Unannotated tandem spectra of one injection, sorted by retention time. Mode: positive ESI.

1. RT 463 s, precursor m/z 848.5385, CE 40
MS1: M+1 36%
780.5450[100] / 300.9827[65] / 86.0968[63] / 146.9823[63] / 721.4782[48] / 214.8110[37] / 114.8367[33] / 328.0475[31] / 89.0998[30] / 201.9934[30]

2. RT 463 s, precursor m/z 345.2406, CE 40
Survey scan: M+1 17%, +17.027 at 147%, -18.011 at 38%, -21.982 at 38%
345.2410[100] / 313.2129[7] / 300.9666[3] / 84.9604[2] / 313.1750[2] / 158.9286[2] / 314.0860[2] / 299.1917[1] / 90.9767[1] / 314.8076[1] / 191.1880[1] / 215.2733[1] / 62.0637[1] / 96.1147[1]

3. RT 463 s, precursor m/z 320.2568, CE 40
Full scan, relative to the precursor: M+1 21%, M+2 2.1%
300.9520[100] / 184.8895[53] / 211.0603[39] / 207.9562[39] / 50.0211[38] / 84.9598[37] / 81.0704[35]

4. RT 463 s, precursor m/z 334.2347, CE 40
213.8913[100] / 90.9770[24] / 242.1066[20] / 280.1588[19] / 300.9808[19] / 300.9399[13] / 332.1892[9] / 84.9599[8] / 235.1305[8] / 139.0049[6] / 256.1241[6] / 302.1427[6] / 172.2189[6]

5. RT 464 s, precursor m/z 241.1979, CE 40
241.1982[100] / 93.0371[98] / 75.0267[91] / 229.0001[43] / 213.9409[41] / 209.1151[37] / 227.0188[32] / 227.0446[24] / 115.0575[16] / 211.0283[13] / 107.0523[10] / 214.0757[9] / 229.0209[8] / 210.9909[8] / 213.1670[7] / 181.0491[7] / 58.0659[6] / 84.9600[5] / 228.0917[4] / 55.0548[4] / 79.0544[4] / 90.9770[4] / 230.0018[4] / 83.0857[4] / 95.0861[4] / 192.9809[4] / 81.0702[3] / 116.0519[3] / 228.0217[3] / 213.0070[3] / 196.0983[3] / 57.0705[3] / 89.0423[3] / 143.0857[3] / 196.0650[3] / 97.0651[3]

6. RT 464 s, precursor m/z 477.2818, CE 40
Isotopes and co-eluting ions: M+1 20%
477.2824[100] / 434.2584[33] / 169.0473[12] / 216.0233[12] / 215.9968[8] / 392.2157[8] / 405.2188[7] / 449.2839[6] / 156.0393[6] / 90.9766[5] / 285.1378[4] / 86.0967[4] / 300.9806[4] / 329.2003[4] / 390.1951[3] / 80.9481[3] / 124.9996[3] / 147.0415[3] / 53.0295[2] / 184.0741[2] / 226.9514[2] / 310.2711[2] / 124.8423[2] / 397.2967[2]

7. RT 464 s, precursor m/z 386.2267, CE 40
318.2408[100] / 105.0702[97] / 355.0709[71] / 73.0474[45] / 285.0090[37] / 91.0581[33] / 217.1010[26] / 355.2166[20] / 217.0748[16] / 373.2261[14] / 268.9790[11] / 300.9749[9] / 340.2149[9] / 337.2076[8] / 90.9772[8] / 56.9657[5] / 266.9983[5] / 128.0079[5]

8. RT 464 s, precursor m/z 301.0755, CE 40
301.0753[100] / 214.9189[27] / 214.8919[24] / 245.0787[13] / 60.0449[9] / 282.2784[8]

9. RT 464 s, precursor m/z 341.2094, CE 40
341.2089[100] / 327.1843[57] / 309.1746[18] / 90.9770[11] / 300.9482[8] / 56.9655[6] / 80.9485[5] / 328.1885[5] / 323.1952[4] / 312.2911[4] / 300.9890[3] / 204.9585[3] / 57.0707[3] / 73.0474[2] / 71.0862[2] / 310.1776[2] / 272.9460[2] / 81.0703[2] / 85.1016[2] / 62.9825[2] / 155.0379[2] / 58.0659[2] / 84.9603[2] / 291.1635[2] / 93.0705[2] / 295.2087[2] / 105.0697[1] / 230.1081[1] / 199.0658[1] / 87.0354[1]

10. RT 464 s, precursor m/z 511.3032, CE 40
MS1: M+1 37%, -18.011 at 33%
511.3093[100] / 213.7484[10] / 300.9787[8] / 104.1071[6] / 142.9383[6] / 451.2435[5] / 184.0739[5] / 90.9767[5] / 339.1919[5] / 300.9194[4] / 375.1671[4] / 59.8915[4] / 213.8106[4] / 84.9282[4] / 64.9781[4] / 213.8771[3]

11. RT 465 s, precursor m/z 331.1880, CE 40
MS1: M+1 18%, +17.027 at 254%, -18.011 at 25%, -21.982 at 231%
331.1868[100] / 64.9781[24] / 262.9213[13] / 194.9362[10] / 300.9629[7] / 62.9824[7] / 286.1863[5] / 299.0455[5] / 304.1973[4] / 90.9774[4] / 93.0707[3] / 84.9603[3] / 250.7721[2]

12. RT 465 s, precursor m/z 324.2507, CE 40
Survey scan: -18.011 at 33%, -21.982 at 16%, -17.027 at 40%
176.1068[100] / 324.2516[4]

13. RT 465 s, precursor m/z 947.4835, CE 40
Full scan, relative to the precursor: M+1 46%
286.9900[100] / 879.4967[99] / 300.9649[85] / 789.6542[16] / 301.0230[16] / 710.1975[16]

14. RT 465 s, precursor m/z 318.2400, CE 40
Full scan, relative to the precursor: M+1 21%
318.2402[100] / 219.7193[2]

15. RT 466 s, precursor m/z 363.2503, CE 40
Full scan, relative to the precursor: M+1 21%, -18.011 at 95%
363.2501[100] / 90.9771[21] / 158.9641[11] / 226.9516[7] / 336.2198[5] / 165.0526[3] / 318.2129[2] / 216.1948[2] / 84.9603[2] / 216.1685[2] / 300.9562[1] / 345.2398[1] / 56.9655[1] / 95.0858[1] / 297.0626[1] / 334.2062[1] / 227.9557[1] / 349.1695[1] / 128.0019[1]

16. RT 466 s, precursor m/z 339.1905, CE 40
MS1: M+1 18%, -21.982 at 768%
339.1903[100] / 311.3070[1] / 70.0657[1] / 62.9822[1] / 300.9513[1] / 321.1774[1] / 55.0550[1]

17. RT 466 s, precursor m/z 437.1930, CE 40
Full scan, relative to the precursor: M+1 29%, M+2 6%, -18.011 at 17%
437.1917[100] / 303.1191[1] / 300.9679[1] / 81.0701[1] / 95.0858[1] / 90.9770[1]

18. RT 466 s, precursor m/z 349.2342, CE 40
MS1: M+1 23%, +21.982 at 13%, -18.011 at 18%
349.2331[100] / 335.1908[22] / 214.1313[20] / 317.1783[10] / 317.2086[8] / 336.2267[6] / 300.9776[4] / 318.2089[4] / 56.9655[3] / 84.9601[3] / 82.9453[3] / 321.2445[2] / 128.9865[2] / 110.9757[2] / 285.1567[2] / 336.1867[1] / 71.9524[1] / 137.8626[1] / 145.9295[1]

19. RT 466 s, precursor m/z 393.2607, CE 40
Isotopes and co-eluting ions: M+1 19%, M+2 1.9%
393.2577[100] / 64.9778[1] / 377.7590[1] / 300.9650[1] / 361.2323[1] / 324.8900[1]

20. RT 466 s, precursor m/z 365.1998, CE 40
351.1842[100] / 333.1736[44] / 347.2576[12] / 56.9664[9] / 352.1831[9] / 216.1536[6] / 237.0796[3] / 334.1699[3] / 165.0874[3] / 203.0535[3] / 337.2262[3] / 185.0428[2] / 225.0771[2]

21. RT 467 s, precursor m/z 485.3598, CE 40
485.3589[100] / 300.9777[6] / 453.3720[6] / 288.9201[4] / 53.8996[4] / 90.9772[4] / 53.9270[4] / 53.9022[3] / 62.9826[3] / 53.9231[3] / 182.9636[3] / 269.7186[3] / 467.3130[3] / 447.7719[3] / 93.9066[2] / 170.8582[2] / 187.9495[2]

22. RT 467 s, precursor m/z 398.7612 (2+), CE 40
319.1943[100] / 478.3287[88] / 337.2048[80] / 86.0970[44] / 200.2011[36] / 262.9225[27] / 64.9780[25] / 163.0154[19] / 56.9656[19] / 479.3344[18] / 194.9359[17] / 125.0001[17] / 320.1976[16] / 214.6501[13] / 338.2088[11] / 269.2224[9] / 71.0735[9] / 352.1870[9] / 339.2204[9] / 313.2061[8] / 351.2202[8] / 57.0705[8] / 419.2560[7] / 184.0735[7] / 81.0703[6] / 71.0859[6] / 221.6336[6] / 287.0276[5] / 95.0859[5] / 502.3322[5] / 214.6162[5] / 71.9525[4] / 214.0755[4] / 321.2112[4] / 398.7641[4] / 300.9685[4]

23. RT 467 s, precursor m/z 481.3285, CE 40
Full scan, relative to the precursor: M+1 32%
481.3341[100] / 449.3407[12] / 282.9057[4] / 300.9791[3] / 350.8928[3] / 90.9773[2] / 437.2693[2] / 467.3448[2] / 347.1328[1] / 85.1018[1] / 209.1234[1] / 64.9778[1]

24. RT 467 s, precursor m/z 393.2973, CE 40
216.0085[100] / 215.9817[85] / 377.7607[82] / 64.9778[65] / 300.9684[55] / 324.8913[48]

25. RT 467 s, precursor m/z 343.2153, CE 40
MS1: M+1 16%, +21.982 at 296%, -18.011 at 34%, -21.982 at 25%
311.1893[100] / 329.2004[78] / 293.1788[40] / 56.9656[18] / 312.1928[11] / 240.2324[10] / 181.0504[9] / 330.2035[6] / 325.2063[6] / 294.1812[5] / 71.9525[4] / 84.9603[4] / 315.1665[3] / 326.3059[3] / 107.0854[3] / 72.0815[3] / 308.2975[3] / 90.9774[3] / 311.1577[2] / 82.9457[2] / 300.9513[2] / 135.9968[2] / 51.0267[2]

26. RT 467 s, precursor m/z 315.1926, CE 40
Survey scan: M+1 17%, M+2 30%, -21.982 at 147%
315.1924[100] / 84.9602[47] / 284.1532[45] / 256.1585[26] / 302.1639[24] / 274.1690[16] / 301.0596[11] / 102.9704[3] / 56.9656[3] / 238.1474[3] / 285.0299[3] / 282.9058[2] / 268.9988[2] / 254.1429[2] / 300.9514[2] / 158.9280[1] / 232.9289[1] / 302.0601[1] / 283.0504[1] / 256.1895[1] / 245.0797[1] / 187.1122[1]

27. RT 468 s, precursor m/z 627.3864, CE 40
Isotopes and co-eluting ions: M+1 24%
627.3854[100] / 300.9713[11] / 351.1812[3] / 158.1490[3] / 101.8666[3] / 292.0314[3]

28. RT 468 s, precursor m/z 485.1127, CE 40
485.1132[100] / 300.9522[4] / 53.8996[4] / 53.9270[4] / 453.3691[3] / 53.9297[3] / 90.9770[3] / 53.9231[2] / 328.2852[2] / 62.9826[2] / 53.9019[2] / 82.9453[2] / 288.9257[2] / 371.1433[2] / 172.1322[2] / 107.1121[2] / 97.1179[2] / 51.0441[2] / 158.8396[2]

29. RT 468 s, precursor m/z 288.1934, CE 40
90.9771[100] / 220.9346[66] / 288.1940[8]

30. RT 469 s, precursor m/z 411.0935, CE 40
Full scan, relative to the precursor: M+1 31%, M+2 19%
411.0937[100] / 300.9666[1] / 396.0721[1] / 295.1519[1] / 81.0702[1] / 379.1748[1]

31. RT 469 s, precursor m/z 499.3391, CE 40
499.3428[100] / 90.9772[73] / 226.9516[71] / 158.9642[25] / 213.7812[16] / 213.8190[8] / 300.9484[5] / 481.3297[5] / 362.9275[3] / 485.8159[3] / 64.9780[3] / 226.9261[3] / 209.9091[2] / 300.9884[2] / 410.3848[2]

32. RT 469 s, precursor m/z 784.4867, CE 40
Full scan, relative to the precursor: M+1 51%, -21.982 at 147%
461.2036[100] / 784.4807[58] / 124.9377[49] / 184.0734[36] / 142.9481[12] / 86.0970[12] / 300.9850[10] / 300.9410[9] / 125.0002[7] / 462.2061[7] / 146.9818[7] / 136.9315[4] / 710.0403[4] / 198.9760[3] / 430.2086[3] / 346.2732[3] / 601.5050[3] / 712.6501[3] / 459.1871[3] / 463.2177[2] / 422.7382[2]

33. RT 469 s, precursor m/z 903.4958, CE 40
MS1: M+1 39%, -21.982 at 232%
286.9904[100] / 903.4912[40] / 300.9677[7] / 268.9812[7] / 461.2035[6] / 124.9378[6] / 305.0003[3] / 133.9013[3] / 169.9462[3] / 72.9825[3]

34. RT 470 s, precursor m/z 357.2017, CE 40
357.2006[100] / 90.9771[83] / 288.9216[54] / 220.9343[47] / 73.0474[18] / 216.2498[14] / 91.0580[13] / 62.9824[11] / 311.1885[10] / 287.0079[8] / 321.2592[6] / 339.1903[5] / 270.9763[5] / 300.9700[5] / 293.1776[5] / 329.0499[4] / 320.2542[4] / 217.0820[4] / 288.9569[3] / 257.1115[3] / 343.0639[3] / 289.9228[3] / 107.0524[2] / 56.9654[2] / 75.0442[2] / 93.0541[2] / 243.0978[2] / 158.9643[2] / 325.1689[2] / 329.2010[2] / 312.1824[2] / 285.0090[2] / 84.9599[2] / 347.0563[2]

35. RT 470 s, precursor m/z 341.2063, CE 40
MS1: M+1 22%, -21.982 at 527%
341.2061[100] / 323.1956[7] / 62.9824[7] / 327.1843[3] / 218.0985[2] / 309.1743[1] / 90.9770[1] / 324.2003[1]

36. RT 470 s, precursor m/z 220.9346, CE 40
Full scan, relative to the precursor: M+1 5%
90.9771[100] / 58.0659[35] / 138.0911[3] / 160.0754[2]

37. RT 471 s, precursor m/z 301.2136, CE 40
301.2141[100] / 245.0771[22]

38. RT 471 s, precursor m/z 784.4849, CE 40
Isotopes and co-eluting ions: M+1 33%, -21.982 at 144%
461.2035[100] / 784.4803[67] / 124.9375[55] / 184.0734[39] / 86.0969[15] / 142.9479[12] / 300.9549[10] / 462.2059[7] / 125.0000[6] / 198.9742[5] / 154.9420[5] / 725.5011[4] / 146.9821[4] / 459.1868[4] / 300.9892[3] / 79.9076[3] / 276.8826[3] / 62.9652[3]

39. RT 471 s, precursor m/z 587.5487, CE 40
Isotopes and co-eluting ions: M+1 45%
587.5502[100] / 300.9701[6] / 64.9781[4] / 573.3098[3] / 315.1913[3] / 300.9180[2] / 213.1534[2]

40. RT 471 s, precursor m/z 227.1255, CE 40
90.9769[100] / 227.1258[22] / 158.9639[19]

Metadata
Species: Triticum aestivum
Instrument: Thermo Q Exactive HF-X Orbitrap
Sample: strain: Zhoumai 22; material: grain; method: positive polarity, C18; extract: 80% methanol; cultivar: ZM22; sample source: wheat grains
Project: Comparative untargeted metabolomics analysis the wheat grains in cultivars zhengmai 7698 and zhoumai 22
